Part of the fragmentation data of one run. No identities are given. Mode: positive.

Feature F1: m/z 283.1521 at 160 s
(99.0448,123) | (107.0843,211) | (109.1010,118) | (121.0279,136) | (123.0400,970) | (123.0796,128) | (139.1113,139) | (156.0129,280) | (165.0919,174) | (167.0693,128) | (183.0988,219) | (225.1140,158) | (237.1402,139) | (265.1388,305) | (266.1457,142) | (267.1682,246) | (281.1406,286) | (283.1523,999)

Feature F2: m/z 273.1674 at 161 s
(85.0391,36) | (89.0620,69) | (90.0643,25) | (115.0428,45) | (124.0748,30) | (133.0847,108) | (142.0983,30) | (155.1020,29) | (157.1050,25) | (160.0845,42) | (177.1268,26) | (186.0431,26) | (197.1235,30) | (200.0944,26) | (222.0307,27) | (226.1107,34) | (259.0832,46) | (273.1661,999)

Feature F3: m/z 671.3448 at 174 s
(181.0506,53) | (221.1009,33) | (227.0646,35) | (309.1649,52) | (309.2177,42) | (343.0973,43) | (345.1686,37) | (351.1754,54) | (353.1938,48) | (354.0995,35) | (367.1814,37) | (367.2164,44) | (383.2040,55) | (385.2182,38) | (445.1912,34) | (613.3427,127) | (669.2220,44) | (671.3458,999)

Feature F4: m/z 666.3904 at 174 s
(297.1386,320) | (307.1702,491) | (323.1557,287) | (325.1653,359) | (337.1697,469) | (339.1424,270) | (351.1729,315) | (365.1481,364) | (365.1875,281) | (367.2094,558) | (379.1717,353) | (380.1771,298) | (381.1890,977) | (383.2042,541) | (417.1623,260) | (613.3409,359) | (649.3610,265) | (666.3948,999)

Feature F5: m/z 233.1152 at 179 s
(123.0384,65) | (127.0786,54) | (141.0172,117) | (147.1229,70) | (155.0720,76) | (158.1067,58) | (161.0724,81) | (163.0765,61) | (164.0796,65) | (178.9988,74) | (180.9841,56) | (191.0973,90) | (200.0624,63) | (206.1673,54) | (209.0387,63) | (221.0784,63) | (231.0994,61) | (233.1151,999)

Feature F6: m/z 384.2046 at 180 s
(89.0615,33) | (99.0406,28) | (109.0646,33) | (133.0888,44) | (137.0630,23) | (164.0745,24) | (166.0911,27) | (181.0470,25) | (188.1046,28) | (199.1312,26) | (217.0865,24) | (331.1900,24) | (347.1841,32) | (347.2231,30) | (381.6968,35) | (382.1920,92) | (382.2284,39) | (384.2038,999)

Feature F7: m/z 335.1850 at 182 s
(99.0460,62) | (119.0716,47) | (122.1092,41) | (129.0721,43) | (138.0989,47) | (147.1182,52) | (155.1048,96) | (171.1023,53) | (175.0164,44) | (204.1115,50) | (205.0598,44) | (209.1103,44) | (304.1984,44) | (317.1771,70) | (333.1334,67) | (333.1658,108) | (333.2021,70) | (335.1830,999)

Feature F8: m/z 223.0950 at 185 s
(81.0546,73) | (125.0606,55) | (137.0620,52) | (137.0966,134) | (149.0945,52) | (179.1131,70) | (187.0741,67) | (189.0924,70) | (193.1456,117) | (194.1176,73) | (195.1342,52) | (200.9570,70) | (204.0975,58) | (205.0836,76) | (205.1210,55) | (207.0573,61) | (213.0944,105) | (223.0915,999)

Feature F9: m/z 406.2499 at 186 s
(80.0541,364) | (83.0504,100) | (87.0432,165) | (89.0605,999) | (102.0669,214) | (111.0723,129) | (124.0817,320) | (133.0853,899) | (146.0943,160) | (155.1004,370) | (177.1116,870) | (181.0486,135) | (221.1370,219) | (233.1062,92) | (305.1765,89) | (389.1914,117) | (391.2100,104) | (406.2516,167)

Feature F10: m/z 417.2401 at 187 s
(89.0602,925) | (133.0846,829) | (144.0772,390) | (146.0934,147) | (161.0590,144) | (166.0899,999) | (167.0710,331) | (177.1125,705) | (181.0480,156) | (188.0986,147) | (193.0846,164) | (199.1448,133) | (210.1183,399) | (217.1040,136) | (221.1378,427) | (232.1391,133) | (276.1566,139) | (284.1603,175)

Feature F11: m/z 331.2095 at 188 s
(109.0616,6) | (125.0605,6) | (125.0964,9) | (135.1142,5) | (195.1015,7) | (225.1149,6) | (235.0882,5) | (263.1898,6) | (297.2130,7) | (313.1570,6) | (329.0811,7) | (329.1952,114) | (331.2094,999)

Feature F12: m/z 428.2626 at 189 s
(80.0541,105) | (89.0589,723) | (102.0686,119) | (111.0702,86) | (124.0795,289) | (133.0851,999) | (134.0894,54) | (146.0941,119) | (155.0997,381) | (168.1049,79) | (177.1124,578) | (199.1246,162) | (221.1389,228) | (243.1536,82) | (348.1133,82) | (393.2292,59) | (425.2486,46) | (426.2610,57)

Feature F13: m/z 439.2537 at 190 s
(87.0448,161) | (89.0600,653) | (125.0905,140) | (133.0834,433) | (144.0756,225) | (155.0976,182) | (166.0919,440) | (177.1116,332) | (185.0991,126) | (188.1034,246) | (199.1281,131) | (210.1147,227) | (221.1326,119) | (232.1303,180) | (265.1671,124) | (309.1837,213) | (421.2528,119) | (437.2521,999)

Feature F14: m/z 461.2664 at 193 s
(89.0604,528) | (133.0848,999) | (135.0811,115) | (143.1094,105) | (144.0778,376) | (155.0967,205) | (166.0919,245) | (177.1137,392) | (188.1045,327) | (199.1236,200) | (210.1175,270) | (221.1336,161) | (223.1009,100) | (232.1275,133) | (243.1493,145) | (254.1385,138) | (265.1629,107) | (425.2210,108)

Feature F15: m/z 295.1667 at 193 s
(99.0464,58) | (107.0830,57) | (109.0653,72) | (109.0987,50) | (113.0588,49) | (121.0386,305) | (122.0418,47) | (127.1107,69) | (139.0103,46) | (147.1194,97) | (149.0980,89) | (167.1507,47) | (177.0913,54) | (240.0981,47) | (277.1545,656) | (278.1611,123) | (293.1707,109) | (295.1648,999)

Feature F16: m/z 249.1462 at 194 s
(95.0449,74) | (105.0699,72) | (138.0480,70) | (174.0879,79) | (175.0093,93) | (178.0739,65) | (193.1372,86) | (199.0857,60) | (201.0368,63) | (215.1430,65) | (216.0866,60) | (223.1183,72) | (227.0938,72) | (230.1097,67) | (236.1062,63) | (238.0966,72) | (247.1377,77) | (249.1476,999)

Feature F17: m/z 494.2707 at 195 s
(89.0589,47) | (133.0864,48) | (166.0903,77) | (177.1079,41) | (188.1038,22) | (210.1177,48) | (232.1276,39) | (254.1432,57) | (267.0991,23) | (276.1548,50) | (457.2233,20) | (479.2316,19) | (483.2851,79) | (483.7768,19) | (491.2634,222) | (491.7608,91) | (492.2637,34) | (494.2697,999)

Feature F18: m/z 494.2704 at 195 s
(89.0580,50) | (125.1073,42) | (133.0828,68) | (144.0836,93) | (166.0914,100) | (188.1035,126) | (232.1275,66) | (254.1448,36) | (265.1656,42) | (267.1600,44) | (279.1114,38) | (373.1298,34) | (475.2848,38) | (483.2820,70) | (491.2604,167) | (491.7655,84) | (492.2507,50) | (494.2698,999)

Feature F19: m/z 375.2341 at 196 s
(85.0648,53) | (109.0613,38) | (111.0785,57) | (133.9735,37) | (151.0746,48) | (167.0655,42) | (182.0510,46) | (198.0843,38) | (211.1569,47) | (231.0863,42) | (251.1260,42) | (279.1809,63) | (317.1816,69) | (319.0671,41) | (339.1813,61) | (359.2695,53) | (373.1926,52) | (375.2368,999)

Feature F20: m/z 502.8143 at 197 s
(87.0446,214) | (89.0592,999) | (117.0938,135) | (124.0828,151) | (131.0715,153) | (133.0867,503) | (144.0762,584) | (155.0955,129) | (166.0902,427) | (177.1125,498) | (188.1005,405) | (199.1261,190) | (210.1183,331) | (221.1391,323) | (232.1331,172) | (243.1502,155) | (263.1258,121) | (501.2617,410)

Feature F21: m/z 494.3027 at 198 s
(87.0448,155) | (89.0604,907) | (102.0670,214) | (111.0711,82) | (124.0783,186) | (133.0868,999) | (134.0904,90) | (146.0929,276) | (155.0996,381) | (177.1122,963) | (199.1280,253) | (221.1396,339) | (243.1503,192) | (265.1421,103) | (267.1594,187) | (299.1237,86) | (491.2643,240) | (491.7677,109)

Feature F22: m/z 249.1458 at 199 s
(83.0519,23) | (105.0657,23) | (113.0941,24) | (130.0489,26) | (146.1035,23) | (147.0845,26) | (151.0509,28) | (158.0568,32) | (169.1055,24) | (174.0488,29) | (192.0828,35) | (194.9960,50) | (205.1230,45) | (221.1004,37) | (227.0899,29) | (231.1108,25) | (239.1159,24) | (249.1466,999)

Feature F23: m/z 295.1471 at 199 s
(109.1007,63) | (123.1160,60) | (125.0912,77) | (159.0798,50) | (162.0631,39) | (163.0776,41) | (167.1123,39) | (170.0845,41) | (185.1306,47) | (193.1196,49) | (193.1570,63) | (209.1153,59) | (233.1527,55) | (277.1774,79) | (278.1767,87) | (279.1881,49) | (293.1705,114) | (295.1497,999)

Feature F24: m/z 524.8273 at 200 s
(89.0602,999) | (133.0853,870) | (144.0757,186) | (166.0884,238) | (177.1105,689) | (181.0479,231) | (188.1041,211) | (199.1248,301) | (210.1141,392) | (232.1318,213) | (265.1645,131) | (267.1655,122) | (283.1492,129) | (343.0994,131) | (435.2281,197) | (522.2530,161) | (523.1774,150) | (523.2744,698)

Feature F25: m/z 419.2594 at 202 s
(97.1005,56) | (123.0844,66) | (141.0908,87) | (167.0714,102) | (192.0741,51) | (223.1355,65) | (227.1258,63) | (245.0811,48) | (256.1058,48) | (264.1233,57) | (264.9478,49) | (337.1188,49) | (357.0878,48) | (364.2154,57) | (365.1906,51) | (403.1725,60) | (417.2245,109) | (419.2586,999)

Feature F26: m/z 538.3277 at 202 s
(87.0453,165) | (89.0604,890) | (124.0833,159) | (133.0835,827) | (143.1111,150) | (155.1017,513) | (168.1035,185) | (177.1123,999) | (199.1255,469) | (207.0982,156) | (211.0676,172) | (221.1393,269) | (247.0827,213) | (265.1612,204) | (287.1428,156) | (364.1987,198) | (535.2878,297) | (536.2998,287)

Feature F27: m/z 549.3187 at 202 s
(87.0452,193) | (89.0601,999) | (90.0646,204) | (102.0677,211) | (133.0840,709) | (166.0890,405) | (177.0560,183) | (177.1122,662) | (188.1044,462) | (199.1221,233) | (210.1161,415) | (221.1342,304) | (232.1294,376) | (254.1416,190) | (294.0821,175) | (546.2823,258) | (547.2550,365) | (547.2985,193)

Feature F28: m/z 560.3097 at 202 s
(89.0625,39) | (131.0677,28) | (133.0865,57) | (166.0929,36) | (177.1099,48) | (181.0568,41) | (188.1070,29) | (221.1520,38) | (235.1047,31) | (249.1481,30) | (254.1431,30) | (321.2079,29) | (549.8231,38) | (557.3070,103) | (557.8221,82) | (558.2670,30) | (558.3312,97) | (560.3099,999)

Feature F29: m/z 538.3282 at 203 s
(89.0580,342) | (95.0862,366) | (109.0307,314) | (133.0875,552) | (155.0980,342) | (165.0923,300) | (177.1124,537) | (199.1278,390) | (221.1418,566) | (243.1523,480) | (309.1000,286) | (353.1953,295) | (479.2943,243) | (519.2875,247) | (535.2566,419) | (535.2933,999) | (536.2849,228) | (536.3307,319)

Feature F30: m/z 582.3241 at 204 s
(133.0871,43) | (166.0907,28) | (174.0701,23) | (184.0723,77) | (185.0759,42) | (188.1066,27) | (190.0954,23) | (209.0829,59) | (210.1171,26) | (298.6714,27) | (320.1894,27) | (571.3414,24) | (571.8370,65) | (579.3164,103) | (579.8439,77) | (580.3184,47) | (580.3528,107) | (582.3235,999)

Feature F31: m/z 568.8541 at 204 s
(89.0608,473) | (125.0042,108) | (131.0713,94) | (133.0851,462) | (144.0778,170) | (166.0916,220) | (177.1105,263) | (181.0444,87) | (184.0726,999) | (185.0816,100) | (188.1043,247) | (199.1244,96) | (210.1171,238) | (221.1410,161) | (232.1241,108) | (243.1523,166) | (566.3111,124) | (567.3008,988)

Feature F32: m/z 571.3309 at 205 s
(89.0593,152) | (133.0843,467) | (137.0623,71) | (144.0732,95) | (145.0747,71) | (166.0877,103) | (177.1110,110) | (184.0740,999) | (185.0758,122) | (188.1033,145) | (210.1163,102) | (221.1354,89) | (241.1355,71) | (243.1515,78) | (265.1559,75) | (568.2753,136) | (568.3118,189) | (569.3312,155)

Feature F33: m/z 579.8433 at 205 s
(89.0609,521) | (103.0423,582) | (109.0615,461) | (133.0859,999) | (177.1127,782) | (184.0703,565) | (201.1211,461) | (209.0792,556) | (210.1176,504) | (221.1389,695) | (232.1301,591) | (271.1437,504) | (339.1237,556) | (387.1407,530) | (571.3295,660) | (571.8285,808) | (577.3222,851) | (578.3212,521)

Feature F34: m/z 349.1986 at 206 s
(79.0575,27) | (107.0867,50) | (109.1035,21) | (134.1027,22) | (147.1136,29) | (151.0942,24) | (173.1349,33) | (191.1035,22) | (195.1245,22) | (202.1065,36) | (251.1797,24) | (267.1592,32) | (278.1232,22) | (282.1673,24) | (313.1683,35) | (333.1996,24) | (347.1852,98) | (349.1986,999)

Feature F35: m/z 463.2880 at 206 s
(97.0991,66) | (117.0950,66) | (123.0444,81) | (125.0639,64) | (235.0761,68) | (253.0863,83) | (267.1529,83) | (303.1057,71) | (309.1730,105) | (328.1400,70) | (351.1775,77) | (358.6963,79) | (369.7209,71) | (371.1411,92) | (447.2424,75) | (461.2047,109) | (461.2633,109) | (463.2856,999)

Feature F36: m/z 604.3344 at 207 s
(133.0859,103) | (166.0916,117) | (177.1115,79) | (181.0481,63) | (209.0783,45) | (210.1217,51) | (217.1281,43) | (249.1861,52) | (276.1601,47) | (343.2177,46) | (593.3404,59) | (593.8502,86) | (601.3290,176) | (601.8239,80) | (601.8633,121) | (602.3116,47) | (602.3607,108) | (604.3372,999)

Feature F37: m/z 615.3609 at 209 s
(89.0609,438) | (127.0765,284) | (133.0858,789) | (155.0712,278) | (167.0708,278) | (177.1105,302) | (181.0511,352) | (191.0859,271) | (245.9342,345) | (248.9123,308) | (265.1430,999) | (283.1680,308) | (389.1946,296) | (391.2119,715) | (611.8293,555) | (612.3409,604) | (613.2628,278) | (613.3763,586)

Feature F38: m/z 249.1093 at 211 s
(119.0813,94) | (161.0889,62) | (163.1456,66) | (173.0947,84) | (183.0169,103) | (189.1274,62) | (193.1219,84) | (195.0878,78) | (215.0501,75) | (215.1434,75) | (228.0988,72) | (229.1090,59) | (231.0468,69) | (231.1459,84) | (233.1420,66) | (242.1057,66) | (243.0896,84) | (249.1071,999)

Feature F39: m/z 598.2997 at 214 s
(124.9990,53) | (125.0624,36) | (184.0728,999) | (185.0763,105) | (265.1140,34) | (293.1705,32) | (299.1161,38) | (303.1650,32) | (355.1149,30) | (373.1419,34) | (454.2425,33) | (511.2964,31) | (538.2983,34) | (542.3250,40) | (559.3669,33) | (595.3397,270) | (596.3407,130) | (598.2990,612)

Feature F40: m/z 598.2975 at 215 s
(86.0968,68) | (93.0409,58) | (125.0013,67) | (147.0806,65) | (181.1189,81) | (184.0731,999) | (185.0762,182) | (299.1141,64) | (311.1091,67) | (321.1693,72) | (335.1861,175) | (345.2080,71) | (412.2286,62) | (579.3067,92) | (581.3215,101) | (595.3492,709) | (596.3613,207) | (598.2964,987)

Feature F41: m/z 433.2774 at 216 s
(123.0765,24) | (133.0791,28) | (209.0668,32) | (209.1190,29) | (223.1323,25) | (245.1372,30) | (249.0775,29) | (263.0810,24) | (272.1275,24) | (287.1500,54) | (288.1498,26) | (305.1496,24) | (348.1007,24) | (395.2033,26) | (400.2314,26) | (431.1230,34) | (431.2276,62) | (433.2778,999)

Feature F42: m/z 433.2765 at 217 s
(125.0949,28) | (139.0392,19) | (158.1265,17) | (169.0870,25) | (187.1059,24) | (209.1157,21) | (211.1050,19) | (227.0558,17) | (227.1450,19) | (245.1500,18) | (287.1499,40) | (377.1693,16) | (379.2432,26) | (415.2787,16) | (417.1910,23) | (431.1511,18) | (431.2237,76) | (433.2762,999)

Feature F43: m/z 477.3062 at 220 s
(205.0862,27) | (211.0915,31) | (211.1339,36) | (227.0689,27) | (249.1480,54) | (251.1617,29) | (279.1152,30) | (297.1559,37) | (318.1825,31) | (340.1122,33) | (361.2302,27) | (390.2189,33) | (415.1259,27) | (459.2202,29) | (474.2999,27) | (475.2186,39) | (475.2682,78) | (477.3036,999)

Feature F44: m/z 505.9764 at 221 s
(89.0578,558) | (102.0674,645) | (107.0886,337) | (127.0428,244) | (133.0856,999) | (135.0829,250) | (155.0959,302) | (177.1114,325) | (195.0949,279) | (221.1366,349) | (237.1465,314) | (251.1214,377) | (257.1631,285) | (261.1109,273) | (267.1633,540) | (491.2675,261) | (503.2211,337) | (503.2450,302)

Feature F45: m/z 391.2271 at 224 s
(83.0868,521) | (153.0830,273) | (157.0853,437) | (175.0928,317) | (203.1284,566) | (213.1081,305) | (217.1460,839) | (227.1304,285) | (231.1225,999) | (245.1377,682) | (246.1374,241) | (262.1172,241) | (292.1506,233) | (355.2146,662) | (373.2264,991) | (374.2273,265) | (389.1933,666) | (389.2508,281)

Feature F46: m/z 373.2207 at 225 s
(95.0487,107) | (123.0807,139) | (125.0935,97) | (139.1129,136) | (149.0988,113) | (155.1061,105) | (177.0896,97) | (191.1452,121) | (205.1504,110) | (208.1426,100) | (221.1538,102) | (284.1547,107) | (353.2376,113) | (355.1786,110) | (355.2140,123) | (371.1674,254) | (371.2475,160) | (373.2235,999)

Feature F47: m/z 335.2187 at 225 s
(113.0577,116) | (123.0811,113) | (145.0149,109) | (152.0573,116) | (165.0889,197) | (169.0813,109) | (184.0872,155) | (216.1581,130) | (223.0459,113) | (236.0937,155) | (255.1110,183) | (259.0482,116) | (277.1727,204) | (317.0955,120) | (319.1627,134) | (333.1685,626) | (333.2047,587) | (335.2168,999)

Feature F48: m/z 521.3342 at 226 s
(101.0254,173) | (101.0619,232) | (123.0826,173) | (127.0759,168) | (159.1185,200) | (170.1078,168) | (187.1087,232) | (247.1603,182) | (299.0538,168) | (361.2266,186) | (365.1711,322) | (429.1853,186) | (435.2882,200) | (465.3168,191) | (505.2388,327) | (518.2389,209) | (519.2657,999) | (519.2926,904)

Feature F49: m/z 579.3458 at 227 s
(124.0789,100) | (177.1137,96) | (193.1592,92) | (199.1234,94) | (207.1350,86) | (221.1414,84) | (309.1694,92) | (335.1758,90) | (349.1933,94) | (351.1839,107) | (365.1880,109) | (407.1680,98) | (501.2029,98) | (563.3478,94) | (576.1890,94) | (577.2665,159) | (577.3312,779) | (579.3465,999)

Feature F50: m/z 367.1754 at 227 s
(85.1003,146) | (113.0545,150) | (137.0924,142) | (147.0826,146) | (151.0715,206) | (189.1265,172) | (195.1122,245) | (241.1112,163) | (247.0959,154) | (251.1198,142) | (289.2315,163) | (323.1498,150) | (349.1914,176) | (351.2261,142) | (365.1581,167) | (365.1975,836) | (365.2261,459) | (367.1711,999)

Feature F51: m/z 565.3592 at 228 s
(123.0492,54) | (143.1050,48) | (151.0638,45) | (167.0709,69) | (167.1063,65) | (209.1150,48) | (211.1010,48) | (212.1056,42) | (213.1695,48) | (267.1581,51) | (307.1628,47) | (323.0331,52) | (323.0876,70) | (352.1841,46) | (355.1193,53) | (385.1313,45) | (563.3251,240) | (565.3577,999)

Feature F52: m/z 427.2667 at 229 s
(109.0515,114) | (121.1018,108) | (123.0373,140) | (125.0943,117) | (139.0731,134) | (151.1084,178) | (165.1287,163) | (190.0943,111) | (207.1008,119) | (212.1131,105) | (273.1166,117) | (345.1643,114) | (373.2427,111) | (395.1183,175) | (407.2021,117) | (411.2362,105) | (425.2195,175) | (427.2710,999)

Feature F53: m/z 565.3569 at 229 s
(163.0727,98) | (165.0845,98) | (249.1009,138) | (251.1272,193) | (319.1861,128) | (337.1066,128) | (339.1212,183) | (367.1828,89) | (372.1488,89) | (447.2079,87) | (545.2808,106) | (547.2848,89) | (549.2955,125) | (562.3417,121) | (563.2128,94) | (563.3049,559) | (563.3492,342) | (565.3557,999)

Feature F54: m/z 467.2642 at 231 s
(81.0681,110) | (105.0705,152) | (167.0693,116) | (171.1024,96) | (181.1224,98) | (197.0983,98) | (245.1452,122) | (249.1408,106) | (251.1316,166) | (263.1042,100) | (291.1568,218) | (293.1351,166) | (397.2158,112) | (464.2635,128) | (465.1456,114) | (465.2429,829) | (465.2735,601) | (467.2609,999)

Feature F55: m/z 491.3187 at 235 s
(95.0867,32) | (99.0423,32) | (125.0952,69) | (163.1143,33) | (165.0886,32) | (209.1210,32) | (245.1394,36) | (253.1467,33) | (261.1411,45) | (317.1575,34) | (353.1219,32) | (434.2630,36) | (445.2328,34) | (447.2684,32) | (471.2267,33) | (473.2295,44) | (489.2464,191) | (491.3168,999)

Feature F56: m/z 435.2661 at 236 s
(123.0780,40) | (131.0838,28) | (177.1252,37) | (182.0717,28) | (209.1188,47) | (221.0784,32) | (223.1357,30) | (227.1396,28) | (245.1386,51) | (319.1530,162) | (321.1608,36) | (361.1614,40) | (377.2278,100) | (401.2064,35) | (417.2611,78) | (433.2176,205) | (433.2563,241) | (435.2682,999)

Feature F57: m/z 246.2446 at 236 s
(81.0688,83) | (88.0728,71) | (106.0849,77) | (109.0229,98) | (122.0949,80) | (131.0809,145) | (141.0881,65) | (146.0755,89) | (165.0827,68) | (181.0842,68) | (195.0718,98) | (201.1182,71) | (209.1576,61) | (227.1803,129) | (228.2298,95) | (235.1358,68) | (244.1669,71) | (246.2436,999)

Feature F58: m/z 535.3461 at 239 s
(135.0794,32) | (137.0559,32) | (141.0903,30) | (181.0870,51) | (187.1142,34) | (189.0869,46) | (227.1206,32) | (249.1422,33) | (379.2076,30) | (433.2638,35) | (461.2928,37) | (491.2491,30) | (515.2836,35) | (517.2791,38) | (518.2690,36) | (519.2936,39) | (533.3030,270) | (535.3394,999)

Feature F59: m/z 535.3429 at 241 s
(87.0485,85) | (127.0782,158) | (205.1221,108) | (251.1315,112) | (287.1107,92) | (291.1555,96) | (321.1648,124) | (337.2057,89) | (353.1972,87) | (379.2148,96) | (443.2017,128) | (453.1740,96) | (461.3217,105) | (475.2648,149) | (477.2038,105) | (477.2928,87) | (519.3383,110) | (533.2715,999)

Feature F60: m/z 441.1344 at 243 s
(123.0488,134) | (137.0946,172) | (156.0100,627) | (167.1101,143) | (227.0624,125) | (239.1278,131) | (268.1268,288) | (285.0202,375) | (287.0227,152) | (312.0873,128) | (347.6917,146) | (403.2862,125) | (405.2265,205) | (423.1270,999) | (424.1248,128) | (425.1187,265) | (439.2243,395) | (439.2579,199)

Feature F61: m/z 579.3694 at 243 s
(117.0897,40) | (137.0976,46) | (165.0911,59) | (209.0805,60) | (221.1531,41) | (233.0805,40) | (333.1676,43) | (357.2076,56) | (383.1960,41) | (461.2503,63) | (483.2215,44) | (521.3082,67) | (559.2886,54) | (561.3256,53) | (563.3409,48) | (576.3209,75) | (577.3298,461) | (579.3624,999)

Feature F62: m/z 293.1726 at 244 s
(93.0693,103) | (121.1008,128) | (123.0422,95) | (123.0799,109) | (123.1202,103) | (145.0537,92) | (159.0859,95) | (161.1093,89) | (174.0684,106) | (193.0834,103) | (208.0745,89) | (256.1044,95) | (275.1964,131) | (278.1123,100) | (291.1149,134) | (291.1506,161) | (291.1846,111) | (293.1759,999)

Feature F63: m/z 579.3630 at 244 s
(86.0958,55) | (161.0986,76) | (262.1500,73) | (265.1456,53) | (267.1578,74) | (363.1783,97) | (363.2340,65) | (378.2305,74) | (406.1853,53) | (427.1839,60) | (465.2796,74) | (504.2973,79) | (559.3423,53) | (561.3434,83) | (576.3198,157) | (577.2299,150) | (577.3351,695) | (579.3547,999)

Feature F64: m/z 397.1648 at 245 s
(95.0877,90) | (119.0530,88) | (121.0999,113) | (127.0724,125) | (155.1019,76) | (173.1334,92) | (175.0420,292) | (185.1043,84) | (209.1518,76) | (245.1174,545) | (273.1420,97) | (327.0808,152) | (359.2177,86) | (361.2337,90) | (379.2020,82) | (395.1996,395) | (395.2465,140) | (397.1673,999)

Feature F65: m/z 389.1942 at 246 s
(79.0513,75) | (87.0394,80) | (101.0666,85) | (109.0984,97) | (125.0953,90) | (152.1151,67) | (157.0957,107) | (165.0839,82) | (169.0984,72) | (190.0929,95) | (217.1416,72) | (222.0878,142) | (327.1864,72) | (353.2227,92) | (386.6782,75) | (387.1911,80) | (387.2097,105) | (389.1924,999)

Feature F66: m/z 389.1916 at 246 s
(113.0614,60) | (135.0821,79) | (151.0726,61) | (163.1197,52) | (165.0897,63) | (167.1007,76) | (175.0705,60) | (187.1326,50) | (211.0811,77) | (233.1136,84) | (235.0844,50) | (237.1510,53) | (261.1454,65) | (327.1528,55) | (381.1942,53) | (387.1756,76) | (387.2621,52) | (389.1944,999)

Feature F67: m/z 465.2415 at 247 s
(95.0838,179) | (123.0405,252) | (125.0522,149) | (149.0990,136) | (167.1052,126) | (189.1264,153) | (223.1314,212) | (224.0676,139) | (224.1485,256) | (249.1084,166) | (267.1601,136) | (295.1588,166) | (297.1538,133) | (349.1565,163) | (445.2358,249) | (449.2541,312) | (463.2578,654) | (465.2423,999)

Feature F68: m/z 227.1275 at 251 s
(80.0663,75) | (83.0841,75) | (92.0634,56) | (97.1015,56) | (99.0414,77) | (123.0857,136) | (125.0948,148) | (127.1115,89) | (137.0940,66) | (139.0708,73) | (171.1022,68) | (186.0934,63) | (189.1159,89) | (191.2088,61) | (197.1004,54) | (205.0853,84) | (209.1497,73) | (227.1262,999)

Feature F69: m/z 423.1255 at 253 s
(79.0517,197) | (93.0757,160) | (123.0374,206) | (125.0968,235) | (135.0794,168) | (139.1106,697) | (156.0082,583) | (165.0945,155) | (181.0804,155) | (235.1322,172) | (271.1599,214) | (285.0239,999) | (286.0121,160) | (298.1823,155) | (405.2237,218) | (421.1992,344) | (421.2512,491) | (423.1216,340)

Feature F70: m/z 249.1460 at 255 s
(83.0517,74) | (98.0574,47) | (98.9732,81) | (116.0702,72) | (119.0714,57) | (121.0977,69) | (129.0673,52) | (137.0623,101) | (149.0858,62) | (153.0911,49) | (159.0356,59) | (171.9731,64) | (175.1145,54) | (191.1070,44) | (211.1130,54) | (233.1449,54) | (239.1467,67) | (249.1469,999)

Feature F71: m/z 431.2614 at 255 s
(107.0868,38) | (121.0870,27) | (133.0686,27) | (135.0719,35) | (169.0851,42) | (177.1160,28) | (227.1228,32) | (245.1373,33) | (268.1346,31) | (317.1678,37) | (328.1139,28) | (377.2685,28) | (411.2654,28) | (413.2325,29) | (415.2064,28) | (429.2325,42) | (429.2734,27) | (431.2630,999)

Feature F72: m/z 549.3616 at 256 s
(155.1080,31) | (184.0732,68) | (193.1214,24) | (207.1398,28) | (225.0766,34) | (227.1375,40) | (375.2246,30) | (435.2329,28) | (457.2549,22) | (475.2735,24) | (533.3130,41) | (535.2600,30) | (546.3304,28) | (547.2507,59) | (547.2897,102) | (547.3268,99) | (547.3615,49) | (549.3605,999)

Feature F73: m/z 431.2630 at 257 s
(117.0892,28) | (127.1147,39) | (134.0667,33) | (161.0917,40) | (162.0712,28) | (166.9981,28) | (171.1043,35) | (189.0930,30) | (217.0719,30) | (219.0921,45) | (227.1255,39) | (229.1631,28) | (319.1464,34) | (337.2006,34) | (353.2070,30) | (395.2717,36) | (429.2263,52) | (431.2610,999)

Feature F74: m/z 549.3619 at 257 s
(99.0451,58) | (149.0962,70) | (165.0943,54) | (179.0735,69) | (184.0786,82) | (193.1214,78) | (217.0880,52) | (225.1308,53) | (336.1725,62) | (349.1989,55) | (365.1822,62) | (403.1760,57) | (435.2288,58) | (533.3130,58) | (547.2833,332) | (547.3223,230) | (547.3564,295) | (549.3594,999)
